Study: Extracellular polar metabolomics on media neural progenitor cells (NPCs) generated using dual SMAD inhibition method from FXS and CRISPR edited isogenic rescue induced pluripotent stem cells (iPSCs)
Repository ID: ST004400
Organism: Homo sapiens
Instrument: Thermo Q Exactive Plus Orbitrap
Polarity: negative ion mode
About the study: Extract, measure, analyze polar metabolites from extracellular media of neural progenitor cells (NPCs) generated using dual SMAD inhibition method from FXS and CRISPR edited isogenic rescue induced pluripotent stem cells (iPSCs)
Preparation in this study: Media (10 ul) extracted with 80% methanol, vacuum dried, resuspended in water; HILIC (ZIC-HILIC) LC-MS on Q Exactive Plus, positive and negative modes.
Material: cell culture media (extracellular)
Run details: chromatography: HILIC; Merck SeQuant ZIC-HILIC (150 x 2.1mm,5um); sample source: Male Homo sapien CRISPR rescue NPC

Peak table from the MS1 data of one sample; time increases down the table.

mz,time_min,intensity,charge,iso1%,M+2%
195.905,10.35,6.3e4,-,-,-
164.071,10.35,6.1e4,-,-,-
147.055,10.35,6.0e4,-,-,-
130.086,10.37,5.3e5,-,-,-
172.949,10.37,1.2e5,-,-,-
136.006,10.37,1.1e5,-,-,-
80.964,10.40,5.8e5,-,-,-
234.928,10.42,7.3e4,-,-,-
170.045,10.42,6.0e4,-,-,-
311.902,10.44,2.2e5,1,6,-
94.991,10.44,1.8e5,-,-,-
93.033,10.47,5.6e5,-,-,-
75.993,10.47,7.6e4,-,-,-
181.050,10.47,7.2e4,-,-,-
74.992,10.49,4.1e5,-,-,-
370.869,10.49,3.0e5,-,-,-
168.980,10.49,1.9e5,-,-,-
134.959,10.49,1.3e5,-,-,-
134.041,10.49,7.5e4,-,-,-
174.946,10.49,5.9e4,-,-,-
107.024,10.52,3.7e5,-,-,-
149.045,10.52,2.1e5,-,-,-
135.030,10.52,1.6e5,-,-,-
150.030,10.52,1.3e5,-,-,-
116.024,10.52,1.1e5,-,-,-
134.071,10.52,9.8e4,-,-,-
133.059,10.52,9.5e4,-,-,-
178.061,10.52,8.8e4,-,-,-
148.961,10.52,8.2e4,-,-,-
119.060,10.52,8.2e4,-,-,-
135.066,10.52,7.8e4,-,-,-
293.891,10.54,3.2e5,-,-,-
294.888,10.54,2.2e5,-,-,-
371.868,10.54,7.2e4,-,-,-
233.924,10.56,6.0e5,-,-,-
252.930,10.56,7.5e4,-,-,-
94.976,10.59,1.5e5,-,-,-
175.953,10.59,7.6e4,-,-,-
209.934,10.59,7.3e4,-,-,-
220.101,10.59,7.0e4,-,-,-
